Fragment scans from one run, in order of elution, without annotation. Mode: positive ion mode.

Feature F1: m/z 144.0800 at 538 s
57.066 / 0.014
71.054 / 0.016
84.081 / 0.133
85.051 / 0.040
99.074 / 0.333
100.091 / 0.040
100.953 / 0.136
102.078 / 0.057
103.116 / 0.020
108.981 / 0.024
111.143 / 0.045
112.082 / 0.319
113.132 / 0.025
114.135 / 0.018
117.127 / 0.100
126.056 / 0.202
127.015 / 1.000
129.045 / 0.016

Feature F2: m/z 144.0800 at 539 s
58.052 / 0.015
60.085 / 0.013
71.083 / 0.012
85.018 / 0.020
86.097 / 0.018
98.066 / 0.175
99.070 / 0.331
100.052 / 0.065
100.954 / 0.200
102.139 / 0.104
111.121 / 0.089
112.041 / 0.423
113.065 / 0.035
115.032 / 0.028
116.107 / 0.156
117.126 / 0.144
126.078 / 0.286
127.004 / 1.000

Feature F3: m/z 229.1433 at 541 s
111.110 / 0.058
129.101 / 0.325
141.124 / 0.048
147.062 / 0.378
156.155 / 0.029
159.204 / 0.011
183.087 / 0.092
185.059 / 0.021
186.180 / 0.015
187.186 / 0.018
193.132 / 0.112
197.079 / 0.056
199.156 / 0.015
200.116 / 0.014
201.079 / 0.026
211.168 / 1.000
212.080 / 0.016
214.213 / 0.013

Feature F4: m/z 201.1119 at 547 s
88.066 / 0.020
101.111 / 0.033
111.091 / 0.249
129.075 / 0.879
145.162 / 0.029
147.085 / 0.051
153.159 / 0.021
155.159 / 0.060
157.042 / 0.050
165.136 / 0.026
169.116 / 0.073
171.042 / 0.027
172.047 / 0.013
173.074 / 0.054
182.172 / 0.019
183.115 / 1.000
184.078 / 0.020
186.119 / 0.046

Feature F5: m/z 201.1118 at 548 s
88.094 / 0.013
111.074 / 0.269
129.038 / 0.892
145.032 / 0.021
147.085 / 0.066
153.107 / 0.020
155.128 / 0.035
156.992 / 0.052
159.053 / 0.014
160.150 / 0.014
165.179 / 0.032
169.039 / 0.071
170.983 / 0.021
173.145 / 0.043
183.062 / 1.000
184.007 / 0.021
186.135 / 0.045

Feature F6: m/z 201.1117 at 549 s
101.111 / 0.043
111.102 / 0.279
129.096 / 0.905
145.156 / 0.021
147.127 / 0.063
153.142 / 0.019
155.138 / 0.042
156.898 / 0.064
158.054 / 0.011
165.112 / 0.036
169.073 / 0.078
171.068 / 0.025
173.112 / 0.049
183.113 / 1.000
184.171 / 0.026
186.136 / 0.060

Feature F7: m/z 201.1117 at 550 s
101.085 / 0.037
111.090 / 0.268
129.051 / 0.881
145.113 / 0.018
147.004 / 0.071
153.171 / 0.014
155.040 / 0.047
156.985 / 0.051
158.008 / 0.011
159.146 / 0.014
165.015 / 0.022
169.096 / 0.064
171.058 / 0.024
173.078 / 0.045
183.098 / 1.000
184.070 / 0.016
186.137 / 0.057

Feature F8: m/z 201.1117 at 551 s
111.089 / 0.269
119.159 / 0.013
129.089 / 0.888
145.143 / 0.024
147.102 / 0.062
153.000 / 0.013
155.135 / 0.047
157.010 / 0.043
158.067 / 0.013
160.152 / 0.025
165.162 / 0.013
169.136 / 0.070
171.150 / 0.024
173.107 / 0.053
183.112 / 1.000
184.166 / 0.015
186.110 / 0.062
187.239 / 0.014

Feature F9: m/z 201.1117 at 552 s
88.116 / 0.020
111.087 / 0.270
129.059 / 0.860
145.037 / 0.020
147.044 / 0.071
153.143 / 0.017
155.030 / 0.045
156.147 / 0.018
157.068 / 0.042
159.078 / 0.017
160.133 / 0.013
165.078 / 0.033
169.058 / 0.065
171.119 / 0.025
173.153 / 0.045
183.115 / 1.000
184.115 / 0.018
186.157 / 0.043

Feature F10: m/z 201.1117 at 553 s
111.122 / 0.264
129.089 / 0.841
145.130 / 0.034
147.093 / 0.063
153.147 / 0.020
155.029 / 0.047
156.106 / 0.017
157.025 / 0.048
158.101 / 0.012
159.173 / 0.022
160.170 / 0.018
165.167 / 0.022
169.028 / 0.069
171.100 / 0.026
173.084 / 0.035
183.129 / 1.000
184.157 / 0.023
186.131 / 0.042

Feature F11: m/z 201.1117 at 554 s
101.114 / 0.034
111.070 / 0.243
129.039 / 0.801
145.165 / 0.030
147.073 / 0.056
153.092 / 0.015
155.130 / 0.050
157.068 / 0.046
159.138 / 0.020
160.174 / 0.020
165.070 / 0.014
169.121 / 0.073
170.971 / 0.025
173.088 / 0.039
183.094 / 1.000
184.094 / 0.017
186.097 / 0.032
187.129 / 0.014

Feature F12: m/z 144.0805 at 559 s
84.079 / 0.548
85.030 / 0.068
98.106 / 0.732
99.098 / 0.227
100.016 / 0.165
101.026 / 0.482
102.131 / 0.141
103.056 / 0.061
112.075 / 1.000
113.005 / 0.052
114.991 / 0.162
116.095 / 0.393
117.079 / 0.124
118.098 / 0.054
126.103 / 0.660
127.036 / 0.917
128.032 / 0.060
128.993 / 0.083

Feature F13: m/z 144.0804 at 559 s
84.086 / 0.268
85.088 / 0.039
98.067 / 0.338
99.032 / 0.293
100.061 / 0.129
101.012 / 0.422
102.035 / 0.086
103.053 / 0.038
111.085 / 0.066
112.076 / 0.621
113.045 / 0.045
114.050 / 0.038
114.989 / 0.090
116.073 / 0.222
117.136 / 0.091
126.064 / 0.378
127.038 / 1.000
128.161 / 0.060

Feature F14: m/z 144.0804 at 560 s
60.080 / 0.016
85.015 / 0.099
98.088 / 0.482
99.054 / 0.254
99.973 / 0.126
100.996 / 0.459
103.056 / 0.060
111.030 / 0.080
112.138 / 0.801
113.113 / 0.057
114.026 / 0.044
115.026 / 0.132
117.133 / 0.136
118.161 / 0.014
126.104 / 0.406
127.162 / 1.000
128.097 / 0.042
129.074 / 0.018

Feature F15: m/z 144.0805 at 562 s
70.071 / 0.011
71.033 / 0.014
98.124 / 0.413
99.086 / 0.355
99.996 / 0.125
101.008 / 0.431
102.113 / 0.048
103.055 / 0.073
112.124 / 0.508
113.122 / 0.083
115.109 / 0.126
116.138 / 0.230
121.830 / 0.030
126.116 / 0.322
127.066 / 1.000
128.109 / 0.017
129.122 / 0.025

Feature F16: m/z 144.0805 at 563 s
85.069 / 0.055
86.111 / 0.033
88.122 / 0.046
98.091 / 0.390
99.064 / 0.328
100.031 / 0.147
101.010 / 0.393
102.119 / 0.114
103.056 / 0.049
109.005 / 0.039
111.085 / 0.083
112.074 / 0.666
113.074 / 0.091
114.997 / 0.121
117.095 / 0.088
126.106 / 0.279
127.041 / 1.000
128.096 / 0.063

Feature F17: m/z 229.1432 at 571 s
83.111 / 0.040
111.108 / 0.067
129.102 / 0.381
141.129 / 0.044
147.076 / 0.449
183.113 / 0.030
185.101 / 0.024
186.150 / 0.019
187.154 / 0.029
193.126 / 0.129
197.093 / 0.060
198.035 / 0.016
199.065 / 0.019
201.129 / 0.046
211.116 / 1.000
212.146 / 0.016
213.205 / 0.015
214.198 / 0.021

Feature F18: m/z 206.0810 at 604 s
118.145 / 0.049
130.109 / 0.073
146.121 / 0.047
160.100 / 0.694
170.121 / 0.054
173.988 / 0.114
188.068 / 1.000
189.008 / 0.019

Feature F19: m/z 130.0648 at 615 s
67.070 / 0.017
74.101 / 1.000
85.036 / 0.196
86.066 / 0.139
87.015 / 0.838
97.095 / 0.022
99.107 / 0.093
100.044 / 0.036
101.134 / 0.051
111.050 / 0.015
113.126 / 0.148
121.090 / 0.028

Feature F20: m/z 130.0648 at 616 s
56.064 / 0.062
85.047 / 0.198
86.081 / 0.239
87.029 / 1.000
88.067 / 0.084
91.094 / 0.031
99.135 / 0.085
101.133 / 0.214
102.138 / 0.583
105.125 / 0.013
111.107 / 0.035

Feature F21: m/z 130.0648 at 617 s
58.085 / 0.059
74.090 / 1.000
84.083 / 0.932
85.033 / 0.164
86.989 / 0.822
97.050 / 0.010
98.070 / 0.319
99.105 / 0.079
101.057 / 0.127
102.107 / 0.326
109.050 / 0.012
112.124 / 0.364
113.064 / 0.192

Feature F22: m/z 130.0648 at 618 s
60.059 / 0.016
70.088 / 0.049
71.094 / 0.029
74.102 / 1.000
84.120 / 0.913
84.988 / 0.117
86.009 / 0.104
86.979 / 0.870
88.106 / 0.117
91.096 / 0.049
98.051 / 0.167
99.058 / 0.124
100.030 / 0.131
101.078 / 0.066
102.111 / 0.293
103.069 / 0.079
110.118 / 0.029
121.112 / 0.017

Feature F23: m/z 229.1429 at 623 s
111.082 / 0.068
117.146 / 0.016
129.104 / 0.349
141.087 / 0.042
147.098 / 0.409
173.178 / 0.014
183.063 / 0.030
185.097 / 0.012
186.045 / 0.016
187.189 / 0.040
193.119 / 0.088
197.099 / 0.076
197.897 / 0.014
201.143 / 0.039
202.171 / 0.016
211.147 / 1.000
212.120 / 0.026
214.259 / 0.015

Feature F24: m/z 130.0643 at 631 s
71.095 / 0.027
82.057 / 0.010
84.040 / 0.961
85.111 / 0.253
86.075 / 0.156
87.059 / 1.000
114.132 / 0.048

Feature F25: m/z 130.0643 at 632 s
57.088 / 0.117
59.064 / 0.055
72.093 / 0.139
74.107 / 0.731
87.054 / 1.000
88.101 / 0.687
94.895 / 0.041
98.087 / 0.417
98.905 / 0.112
100.946 / 0.190
102.969 / 0.062
112.142 / 0.234
113.042 / 0.554
115.138 / 0.043
116.155 / 0.065

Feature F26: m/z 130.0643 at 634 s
55.993 / 0.079
70.099 / 0.054
87.032 / 1.000
88.089 / 0.070
95.103 / 0.102
99.130 / 0.233
101.086 / 0.130
112.064 / 0.183
113.063 / 0.078
114.992 / 0.020

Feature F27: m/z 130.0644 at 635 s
57.047 / 0.060
70.093 / 0.033
83.105 / 0.014
85.075 / 0.205
86.091 / 0.075
86.978 / 1.000
89.105 / 0.014
91.038 / 0.083
95.104 / 0.019
99.074 / 0.143
100.016 / 0.028
101.077 / 0.053
103.072 / 0.046
114.022 / 0.018
115.117 / 0.015

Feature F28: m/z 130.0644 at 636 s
70.063 / 0.078
70.994 / 0.027
85.055 / 0.238
87.001 / 1.000
91.047 / 0.035
98.072 / 0.072
99.077 / 0.401
100.088 / 0.087
102.097 / 0.500
103.041 / 0.073
110.151 / 0.080
112.058 / 0.386
116.094 / 0.023
127.161 / 0.021

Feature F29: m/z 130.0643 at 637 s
71.098 / 0.025
85.092 / 0.215
86.057 / 0.292
87.060 / 1.000
88.056 / 0.084
97.063 / 0.028
98.112 / 0.241
99.124 / 0.158
101.034 / 0.079
103.018 / 0.072
112.150 / 0.256
117.020 / 0.018

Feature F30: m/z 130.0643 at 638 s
69.894 / 0.073
85.097 / 0.149
86.110 / 0.295
87.061 / 1.000
96.110 / 0.019
101.058 / 0.106

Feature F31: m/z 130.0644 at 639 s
75.106 / 0.013
83.009 / 0.013
85.052 / 0.117
87.028 / 1.000
98.135 / 0.164
99.104 / 0.075
101.073 / 0.072
102.104 / 0.375
103.068 / 0.078
105.061 / 0.010
110.116 / 0.016

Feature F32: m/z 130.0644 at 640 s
60.044 / 0.015
70.092 / 0.071
74.103 / 0.173
84.091 / 0.683
85.022 / 0.106
86.986 / 1.000
98.055 / 0.153
99.072 / 0.112
100.005 / 0.034
101.138 / 0.052
102.107 / 0.257
103.117 / 0.070
112.094 / 0.218
113.150 / 0.154

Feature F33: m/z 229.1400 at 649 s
111.083 / 0.071
129.090 / 0.382
141.133 / 0.047
147.071 / 0.433
169.165 / 0.035
183.197 / 0.023
185.151 / 0.022
186.135 / 0.044
187.121 / 0.145
193.124 / 0.098
197.069 / 0.102
198.151 / 0.022
201.035 / 0.058
202.069 / 0.030
210.084 / 0.024
211.148 / 1.000
212.140 / 0.032
214.144 / 0.023

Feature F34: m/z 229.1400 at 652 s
117.155 / 0.030
129.056 / 0.351
141.129 / 0.029
147.057 / 0.413
169.130 / 0.040
173.084 / 0.027
183.083 / 0.045
185.136 / 0.034
187.200 / 0.122
193.162 / 0.135
194.139 / 0.025
197.094 / 0.085
201.178 / 0.074
202.161 / 0.022
211.157 / 1.000
212.231 / 0.053
214.265 / 0.025
215.235 / 0.030

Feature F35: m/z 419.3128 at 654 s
149.026 / 0.213
167.050 / 0.046
266.228 / 0.078
275.205 / 1.000
287.299 / 0.024
293.213 / 0.449
320.266 / 0.028
359.217 / 0.027
373.209 / 0.054
374.437 / 0.060
375.324 / 0.069
376.403 / 0.029
383.370 / 0.045
387.227 / 0.060
391.265 / 0.125
401.358 / 0.279
402.359 / 0.107
404.233 / 0.133

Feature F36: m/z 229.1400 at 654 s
111.080 / 0.065
117.101 / 0.031
129.068 / 0.353
141.110 / 0.045
147.095 / 0.411
169.195 / 0.052
179.202 / 0.031
183.141 / 0.050
186.138 / 0.042
187.139 / 0.120
193.116 / 0.151
194.185 / 0.035
197.136 / 0.135
201.134 / 0.072
202.139 / 0.031
211.173 / 1.000
212.175 / 0.066
214.273 / 0.031

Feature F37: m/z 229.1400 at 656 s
83.115 / 0.036
88.082 / 0.031
111.139 / 0.073
129.015 / 0.254
141.092 / 0.037
147.065 / 0.431
169.078 / 0.044
173.105 / 0.037
179.137 / 0.030
183.210 / 0.042
185.086 / 0.026
187.072 / 0.163
193.146 / 0.084
197.066 / 0.135
201.079 / 0.107
211.080 / 1.000
212.134 / 0.075
214.071 / 0.066

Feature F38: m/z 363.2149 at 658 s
121.131 / 0.113
223.216 / 0.054
225.206 / 0.052
249.250 / 0.078
251.256 / 0.069
263.260 / 0.056
267.288 / 0.275
269.301 / 0.139
279.276 / 0.080
281.288 / 0.181
285.296 / 0.052
291.299 / 0.164
297.297 / 0.234
299.277 / 0.059
309.282 / 0.609
315.321 / 0.071
327.290 / 1.000
345.295 / 0.567

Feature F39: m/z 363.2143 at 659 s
121.106 / 0.099
223.174 / 0.053
225.219 / 0.046
239.232 / 0.046
241.212 / 0.074
249.212 / 0.088
251.260 / 0.080
267.233 / 0.283
269.262 / 0.139
279.263 / 0.083
281.205 / 0.148
291.305 / 0.160
297.255 / 0.206
299.289 / 0.060
309.298 / 0.616
315.296 / 0.071
327.299 / 1.000
345.277 / 0.574

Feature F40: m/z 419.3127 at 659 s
127.125 / 0.481
149.116 / 0.222
208.205 / 0.041
251.266 / 0.031
266.263 / 0.037
275.226 / 1.000
293.213 / 0.436
306.305 / 0.035
356.353 / 0.029
359.366 / 0.039
373.314 / 0.035
374.429 / 0.032
383.317 / 0.042
387.330 / 0.045
391.264 / 0.097
401.246 / 0.334
402.228 / 0.102
404.316 / 0.029

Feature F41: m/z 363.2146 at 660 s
121.115 / 0.115
223.222 / 0.056
241.200 / 0.083
249.220 / 0.080
251.227 / 0.076
263.230 / 0.053
267.289 / 0.265
269.270 / 0.156
279.288 / 0.071
281.266 / 0.169
285.291 / 0.061
291.275 / 0.187
297.316 / 0.222
299.293 / 0.056
309.274 / 0.612
315.298 / 0.069
327.337 / 1.000
345.305 / 0.619

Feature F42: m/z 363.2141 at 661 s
121.088 / 0.096
223.219 / 0.053
225.173 / 0.052
241.212 / 0.069
249.240 / 0.084
251.241 / 0.077
267.253 / 0.298
269.248 / 0.139
279.279 / 0.087
281.268 / 0.157
291.292 / 0.161
297.292 / 0.248
299.304 / 0.063
309.294 / 0.645
315.272 / 0.077
327.304 / 1.000
345.338 / 0.601
363.211 / 0.066

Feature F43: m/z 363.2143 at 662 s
121.115 / 0.112
225.189 / 0.052
241.264 / 0.096
249.261 / 0.081
251.256 / 0.081
267.264 / 0.293
269.266 / 0.145
279.284 / 0.089
281.265 / 0.155
285.287 / 0.059
291.301 / 0.179
297.295 / 0.219
299.348 / 0.058
309.286 / 0.611
315.289 / 0.064
327.326 / 1.000
345.325 / 0.573
363.211 / 0.081

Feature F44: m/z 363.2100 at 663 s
121.104 / 0.107
209.144 / 0.046
223.194 / 0.052
241.191 / 0.075
249.215 / 0.077
251.211 / 0.078
267.255 / 0.279
269.209 / 0.152
279.277 / 0.082
281.249 / 0.145
285.246 / 0.053
291.274 / 0.164
297.290 / 0.218
299.300 / 0.064
309.299 / 0.612
315.293 / 0.080
327.306 / 1.000
345.295 / 0.599

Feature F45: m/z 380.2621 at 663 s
121.033 / 0.026
135.053 / 0.026
139.019 / 0.066
153.023 / 0.049
167.035 / 0.178
181.038 / 0.091
183.093 / 0.013
209.121 / 0.204
210.088 / 1.000
279.215 / 0.152
280.219 / 0.223
336.329 / 0.028
362.392 / 0.023

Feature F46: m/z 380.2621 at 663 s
121.101 / 0.020
135.017 / 0.022
139.008 / 0.064
153.020 / 0.044
167.016 / 0.166
181.041 / 0.098
209.123 / 0.204
210.097 / 1.000
211.082 / 0.013
279.216 / 0.144
280.237 / 0.192
336.332 / 0.030
362.302 / 0.019

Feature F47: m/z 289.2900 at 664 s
89.091 / 0.334
107.136 / 1.000
113.110 / 0.012
120.136 / 0.010
205.148 / 0.015
213.212 / 0.011
215.078 / 0.011
227.207 / 0.020
233.222 / 0.018
241.224 / 0.022
243.264 / 0.018
245.296 / 0.070
257.011 / 0.031
258.248 / 0.017
259.131 / 0.011
261.233 / 0.026
272.165 / 0.013

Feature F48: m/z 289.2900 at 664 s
85.264 / 0.017
88.173 / 0.272
89.116 / 0.020
102.196 / 0.022
106.125 / 1.000
107.138 / 0.074
244.373 / 0.017
270.402 / 0.264
271.372 / 0.066

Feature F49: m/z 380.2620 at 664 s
121.021 / 0.023
135.009 / 0.024
139.004 / 0.064
153.024 / 0.048
167.037 / 0.176
181.036 / 0.105
183.015 / 0.012
209.083 / 0.211
210.065 / 1.000
279.183 / 0.149
280.202 / 0.210
336.307 / 0.019
362.304 / 0.023

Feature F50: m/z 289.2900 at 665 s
85.113 / 0.015
88.090 / 0.252
89.071 / 0.033
102.135 / 0.020
106.091 / 1.000
107.083 / 0.125

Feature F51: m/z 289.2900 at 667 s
104.142 / 0.073
107.108 / 1.000
219.205 / 0.011
228.248 / 0.022
243.252 / 0.020
257.090 / 0.014
258.201 / 0.013
273.851 / 0.023

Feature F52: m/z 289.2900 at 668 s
88.148 / 0.093
102.172 / 0.055
106.135 / 0.218
107.126 / 0.011
244.347 / 0.045
270.571 / 1.000
271.385 / 0.055

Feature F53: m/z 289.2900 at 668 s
90.117 / 0.023
107.146 / 1.000
201.167 / 0.016
246.233 / 0.011
257.134 / 0.016
261.252 / 0.019
272.323 / 0.046

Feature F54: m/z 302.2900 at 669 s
103.136 / 0.031
129.142 / 0.025
131.154 / 0.040
132.127 / 0.383
141.171 / 0.032
150.158 / 0.038
155.174 / 0.048
158.186 / 0.027
159.203 / 0.028
173.167 / 0.129
183.183 / 0.196
201.196 / 1.000
202.157 / 0.343
207.186 / 0.040
219.169 / 0.036
220.233 / 0.038
228.283 / 0.083
285.293 / 0.583

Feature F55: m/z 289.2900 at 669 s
106.134 / 0.330
107.126 / 0.031
270.339 / 1.000
271.319 / 0.220

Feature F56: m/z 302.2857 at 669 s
103.119 / 0.034
104.124 / 0.127
115.126 / 0.037
131.160 / 0.050
132.162 / 0.400
141.145 / 0.040
150.158 / 0.035
155.148 / 0.049
158.157 / 0.039
173.179 / 0.131
183.175 / 0.231
201.188 / 1.000
202.155 / 0.361
219.183 / 0.033
220.210 / 0.043
228.278 / 0.081
246.307 / 0.169
285.256 / 0.422

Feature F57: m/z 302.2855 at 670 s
90.113 / 0.029
104.140 / 0.166
115.127 / 0.035
131.165 / 0.091
132.160 / 0.490
141.141 / 0.031
150.161 / 0.048
155.167 / 0.046
158.193 / 0.060
173.191 / 0.120
176.210 / 0.042
183.195 / 0.206
201.216 / 1.000
202.187 / 0.420
219.219 / 0.040
220.232 / 0.048
228.264 / 0.100
285.307 / 0.302

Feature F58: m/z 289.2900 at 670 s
107.137 / 0.134
201.254 / 0.011
226.284 / 0.108
227.288 / 0.010
245.300 / 0.072
271.338 / 1.000

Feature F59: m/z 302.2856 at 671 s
103.122 / 0.093
104.115 / 0.237
131.138 / 0.186
132.123 / 0.758
141.171 / 0.041
150.148 / 0.064
155.139 / 0.048
158.163 / 0.092
159.158 / 0.029
173.168 / 0.128
176.173 / 0.086
183.191 / 0.216
201.181 / 1.000
202.167 / 0.414
219.161 / 0.038
220.181 / 0.046
228.257 / 0.103
285.247 / 0.177

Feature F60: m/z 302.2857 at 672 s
90.109 / 0.033
103.124 / 0.112
104.110 / 0.303
131.155 / 0.234
132.143 / 0.877
150.136 / 0.072
155.180 / 0.051
158.177 / 0.138
173.164 / 0.127
176.169 / 0.098
183.192 / 0.229
201.192 / 1.000
202.183 / 0.459
219.176 / 0.037
220.240 / 0.043
228.258 / 0.097
246.280 / 0.189
285.291 / 0.193

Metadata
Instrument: LTQ Orbitrap Velos (Thermo Scientific)
Run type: pooled QC
Study: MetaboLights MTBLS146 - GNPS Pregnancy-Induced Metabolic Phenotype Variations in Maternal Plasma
